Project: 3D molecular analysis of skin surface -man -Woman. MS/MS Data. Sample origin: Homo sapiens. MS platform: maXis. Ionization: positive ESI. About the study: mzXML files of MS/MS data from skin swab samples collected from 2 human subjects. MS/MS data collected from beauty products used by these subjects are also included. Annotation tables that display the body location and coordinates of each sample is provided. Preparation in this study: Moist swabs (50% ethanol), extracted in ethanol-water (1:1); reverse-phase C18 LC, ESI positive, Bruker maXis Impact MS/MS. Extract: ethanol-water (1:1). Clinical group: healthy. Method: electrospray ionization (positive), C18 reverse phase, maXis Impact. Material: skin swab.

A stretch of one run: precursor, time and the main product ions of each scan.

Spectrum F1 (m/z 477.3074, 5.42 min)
m/e: 163.123 177.121 187.103 233.118 329.167 379.261 383.189 420.243 439.315 475.295
rel. int.: 61 54 60 61 64 58 54 56 100 54

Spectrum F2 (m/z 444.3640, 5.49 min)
m/e: 325.274 365.140 382.302 383.224 385.308 400.797 425.239 427.236 441.244 444.371
rel. int.: 53 30 22 21 23 21 26 30 26 100

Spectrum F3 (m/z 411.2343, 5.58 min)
m/e: 89.101 105.894 115.039 147.037 219.172 267.194 277.178 339.222 409.198 411.237
rel. int.: 15 14 16 13 13 16 13 13 100 93

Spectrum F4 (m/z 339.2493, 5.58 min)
m/e: 178.879 211.231 230.976 281.162 299.165 317.182 337.008 337.103 337.220 339.250
rel. int.: 8 9 8 13 20 11 7 100 14 45

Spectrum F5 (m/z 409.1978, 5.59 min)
m/e: 139.017 147.116 181.084 187.116 247.152 351.365 404.746 407.236 407.345 409.200
rel. int.: 9 10 10 11 11 10 10 12 13 100

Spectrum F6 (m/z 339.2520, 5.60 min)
m/e: 109.098 153.129 198.116 199.100 267.236 281.172 299.170 316.112 337.104 337.207
rel. int.: 18 18 17 21 17 17 100 19 76 24

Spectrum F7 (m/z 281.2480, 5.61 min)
m/e: 102.089 128.029 157.104 159.843 177.020 193.097 195.116 219.814 252.267 265.142
rel. int.: 64 64 70 85 84 78 77 62 100 68

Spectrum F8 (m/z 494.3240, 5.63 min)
m/e: 155.093 183.101 184.069 195.136 277.195 336.226 356.724 424.127 492.290 494.326
rel. int.: 44 41 90 38 43 40 43 39 57 100

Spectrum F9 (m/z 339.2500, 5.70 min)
m/e: 134.068 137.958 263.008 279.196 299.165 317.174 322.935 337.105 337.198 339.246
rel. int.: 22 27 22 71 47 29 25 74 24 100

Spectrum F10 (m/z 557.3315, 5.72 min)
m/e: 133.086 190.065 242.138 284.297 419.248 439.214 496.352 532.612 555.349 557.332
rel. int.: 11 10 12 11 10 11 10 10 14 100

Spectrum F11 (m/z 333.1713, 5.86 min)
m/e: 109.117 128.018 208.018 239.231 253.214 254.219 272.221 294.202 313.178 331.188
rel. int.: 42 35 33 49 100 34 82 47 52 91

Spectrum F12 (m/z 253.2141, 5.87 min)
m/e: 90.963 129.022 147.124 149.056 158.051 179.161 219.204 224.125 237.224 251.120
rel. int.: 47 51 47 52 56 52 56 47 67 100

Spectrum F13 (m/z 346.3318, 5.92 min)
m/e: 161.162 191.811 193.998 211.168 217.196 229.213 290.163 328.268 328.317 346.329
rel. int.: 7 8 7 6 7 7 7 7 20 100

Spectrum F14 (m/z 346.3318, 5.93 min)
m/e: 122.070 153.095 255.230 256.233 309.041 310.308 325.659 328.318 344.317 346.330
rel. int.: 11 12 24 12 11 31 14 28 33 100

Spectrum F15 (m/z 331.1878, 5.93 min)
m/e: 115.088 151.155 253.217 267.289 273.220 289.147 295.268 297.291 313.181 331.188
rel. int.: 10 11 40 11 12 26 13 12 18 100

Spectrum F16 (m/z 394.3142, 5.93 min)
m/e: 108.084 134.093 135.112 137.106 192.137 240.984 253.217 276.270 291.113 394.316
rel. int.: 9 9 9 9 10 10 9 33 10 100

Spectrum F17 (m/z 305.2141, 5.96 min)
m/e: 91.052 96.050 125.098 134.830 147.136 187.005 212.246 219.175 221.189 287.203
rel. int.: 36 37 37 45 36 36 44 59 37 100

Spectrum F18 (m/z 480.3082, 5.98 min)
m/e: 233.162 308.292 339.287 340.300 346.688 351.127 371.254 424.303 477.277 477.391
rel. int.: 24 36 100 28 25 31 22 24 31 25

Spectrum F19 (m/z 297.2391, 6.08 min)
m/e: 125.121 158.051 160.135 161.135 163.138 252.276 263.247 268.155 295.222 297.239
rel. int.: 27 24 30 25 26 24 24 33 30 100

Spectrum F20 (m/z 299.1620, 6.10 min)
m/e: 93.068 139.038 165.132 237.960 239.147 256.229 257.247 280.275 297.238 299.160
rel. int.: 24 24 31 23 25 22 23 22 43 100

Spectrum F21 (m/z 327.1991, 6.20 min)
m/e: 107.047 117.076 199.039 229.195 269.212 275.069 281.289 285.261 310.308 327.197
rel. int.: 24 29 25 25 24 26 25 23 29 100

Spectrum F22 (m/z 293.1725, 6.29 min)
m/e: 98.111 109.103 137.095 142.127 153.095 160.133 161.136 210.160 231.214 293.171
rel. int.: 9 10 9 8 9 100 29 8 11 82

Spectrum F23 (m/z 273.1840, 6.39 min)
m/e: 129.067 136.996 142.083 209.044 212.056 212.161 225.130 228.207 255.172 273.185
rel. int.: 19 18 17 17 21 17 53 18 39 100

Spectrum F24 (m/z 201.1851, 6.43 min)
m/e: 116.077 140.947 147.085 158.958 167.073 167.091 199.181 201.183
rel. int.: 33 16 29 28 31 10 51 100

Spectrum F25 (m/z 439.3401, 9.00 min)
m/e: 180.137 218.124 289.925 342.400 397.362 423.324 436.391 437.235 437.477 439.338
rel. int.: 3 3 3 3 3 3 3 9 3 100

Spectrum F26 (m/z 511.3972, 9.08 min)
m/e: 127.148 216.227 217.995 223.950 237.236 240.009 260.188 336.212 370.905 511.396
rel. int.: 7 6 7 9 6 8 6 6 7 100

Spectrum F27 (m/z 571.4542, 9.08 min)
m/e: 111.051 270.978 379.331 399.782 457.353 533.238 568.892 569.326 569.423 571.453
rel. int.: 9 8 8 9 8 8 8 11 14 100

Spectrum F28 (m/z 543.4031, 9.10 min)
m/e: 270.973 354.746 372.055 397.715 444.095 458.951 467.650 527.357 540.401 543.401
rel. int.: 4 2 2 2 2 2 1 1 2 100

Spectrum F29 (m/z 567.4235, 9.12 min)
m/e: 133.088 135.007 164.917 191.098 226.955 505.444 565.394 565.511 565.890 567.423
rel. int.: 16 18 14 15 17 57 15 16 20 100

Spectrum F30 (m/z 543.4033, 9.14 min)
m/e: 177.129 193.001 379.028 455.804 462.658 474.951 513.172 530.088 541.410 543.400
rel. int.: 1 1 1 1 1 1 1 1 2 100

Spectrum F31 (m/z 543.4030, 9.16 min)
m/e: 135.010 144.079 270.980 369.358 395.238 406.952 432.715 436.986 541.381 543.401
rel. int.: 3 2 4 2 3 3 2 3 8 100

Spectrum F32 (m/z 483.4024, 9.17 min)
m/e: 135.003 328.748 351.384 392.008 441.293 444.271 475.980 480.545 480.851 483.400
rel. int.: 12 7 6 6 10 6 6 17 8 100

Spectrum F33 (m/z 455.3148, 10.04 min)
m/e: 187.094 256.292 313.187 391.208 413.307 422.280 452.279 452.532 453.353 455.313
rel. int.: 25 26 27 26 25 34 23 51 37 100

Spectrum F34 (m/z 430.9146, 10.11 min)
m/e: 158.962 158.984 187.084 226.953 312.292 358.362 365.201 387.266 429.258 429.323
rel. int.: 24 7 14 100 15 15 18 16 13 14
